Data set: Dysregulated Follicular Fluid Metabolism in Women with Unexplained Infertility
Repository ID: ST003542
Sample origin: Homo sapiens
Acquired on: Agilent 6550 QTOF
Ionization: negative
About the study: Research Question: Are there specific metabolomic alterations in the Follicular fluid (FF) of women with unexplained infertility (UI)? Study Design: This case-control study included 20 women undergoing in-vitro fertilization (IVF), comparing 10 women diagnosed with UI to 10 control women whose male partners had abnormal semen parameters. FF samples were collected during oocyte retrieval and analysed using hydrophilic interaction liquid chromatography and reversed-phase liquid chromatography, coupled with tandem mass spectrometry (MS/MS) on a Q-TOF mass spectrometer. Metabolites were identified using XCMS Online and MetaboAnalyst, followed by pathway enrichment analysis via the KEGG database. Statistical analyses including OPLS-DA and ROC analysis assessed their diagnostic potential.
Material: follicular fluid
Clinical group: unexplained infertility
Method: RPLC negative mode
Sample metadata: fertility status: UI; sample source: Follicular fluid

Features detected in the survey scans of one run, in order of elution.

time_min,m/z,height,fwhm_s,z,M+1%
8.60,667.0175,2.0e3,145,-,-
8.60,711.0224,1.6e3,82,-,-
8.65,497.2946,3.1e3,63,-,-
8.65,329.1859,1.8e3,49,-,-
8.65,438.9942,1.8e3,36,-,-
8.71,816.5509,3.1e3,25,-,-
8.71,386.2364,2.0e3,40,-,-
8.71,697.0232,2.0e3,85,-,-
8.71,492.3061,1.9e3,28,-,-
8.71,637.9690,1.8e3,29,-,-
8.71,357.2186,1.8e3,17,-,-
8.71,573.3253,1.7e3,28,-,-
8.71,336.2511,1.6e3,17,-,-
8.71,363.0013,1.5e3,21,-,-
8.71,760.4785,1.3e3,30,-,-
8.77,342.2642,1.7e3,14,-,-
8.77,290.9908,1.6e3,25,-,-
8.82,333.2186,2.7e3,25,-,-
8.82,384.2717,2.7e3,25,-,-
8.82,502.2886,2.7e3,14,-,-
8.82,701.4374,2.1e3,44,-,-
8.82,621.3021,1.3e3,25,-,-
8.82,225.2217,1.1e3,14,-,-
8.89,277.2159,3.3e3,25,-,-
8.89,389.2488,1.6e3,15,-,-
8.95,413.2412,1.5e3,18,-,-
9.01,338.2691,2.9e3,23,-,-
9.01,614.3438,2.3e3,33,-,-
9.01,931.6140,2.0e3,23,-,-
9.01,471.2286,2.0e3,26,-,-
9.07,385.2346,2.6e3,23,-,-
9.07,597.3046,1.8e3,30,-,-
9.07,224.0663,1.7e3,52,-,-
9.07,871.5302,1.5e3,27,-,-
9.15,598.2899,3.5e3,47,1,40
9.15,409.2388,2.9e3,49,-,-
9.15,371.2579,2.7e3,23,-,-
9.15,388.2533,2.6e3,34,-,-
9.15,457.2387,1.7e3,34,-,-
9.20,537.3253,2.2e3,49,-,-
9.20,687.9672,2.1e3,27,-,-
9.20,352.2853,2.0e3,19,-,-
9.20,592.2984,1.9e3,41,-,-
9.20,574.3146,1.8e3,55,-,-
9.27,594.9673,3.6e3,19,-,-
9.27,592.2568,3.0e3,51,-,-
9.27,642.1986,2.7e3,51,-,-
9.27,640.2019,2.4e3,51,-,-
9.27,822.9336,2.4e3,27,-,-
9.27,804.5155,2.0e3,19,-,-
9.27,650.2255,1.9e3,47,-,-
9.27,715.0243,1.8e3,96,-,-
9.27,388.2826,1.6e3,14,-,-
9.27,761.0306,1.6e3,52,-,-
9.33,385.1397,3.8e3,34,-,-
9.33,626.5034,3.2e3,22,-,-
9.33,892.4941,3.0e3,22,-,-
9.33,384.1454,2.4e3,19,-,-
9.33,491.3422,2.1e3,19,-,-
9.33,683.0190,2.1e3,159,-,-
9.33,648.2163,2.1e3,14,-,-
9.33,646.2205,2.0e3,18,-,-
9.33,745.0248,1.7e3,49,-,-
9.33,717.0232,1.7e3,117,-,-
9.39,363.2099,3.6e3,27,-,-
9.39,491.2852,3.5e3,34,-,-
9.39,608.3309,3.2e3,34,-,-
9.39,469.2861,3.2e3,41,-,-
9.39,373.2731,3.1e3,27,-,-
9.39,397.2057,2.9e3,69,-,-
9.39,537.0109,2.2e3,43,-,-
9.39,691.0170,2.2e3,192,-,-
9.39,865.4484,2.1e3,15,-,-
9.39,415.2273,2.1e3,15,-,-
9.39,719.0230,2.1e3,105,-,-
9.39,479.3352,1.9e3,23,-,-
9.39,283.0214,1.8e3,65,-,-
9.39,709.0219,1.8e3,110,-,-
9.39,777.0290,1.7e3,46,-,-
9.39,435.3111,1.7e3,46,-,-
9.39,773.0249,1.4e3,34,-,-
9.45,354.3003,3.8e3,26,-,-
9.45,442.0882,3.7e3,27,-,-
9.45,483.3677,3.3e3,35,-,-
9.45,403.2647,3.2e3,27,-,-
9.45,538.2684,3.1e3,30,-,-
9.45,439.2297,2.7e3,40,-,-
9.45,592.3592,2.6e3,26,-,-
9.45,585.3383,2.6e3,15,-,-
9.45,463.2257,2.4e3,44,-,-
9.45,342.9977,2.1e3,27,-,-
9.45,305.2469,2.0e3,30,-,-
9.45,513.3098,1.7e3,35,-,-
9.45,320.9927,1.7e3,117,-,-
9.45,485.2957,1.6e3,38,-,-
9.45,793.0284,1.5e3,22,-,-
9.52,444.0857,3.7e3,21,-,-
9.52,461.3274,3.3e3,48,-,-
9.52,381.2771,2.4e3,24,-,-
9.52,214.9942,2.3e3,63,-,-
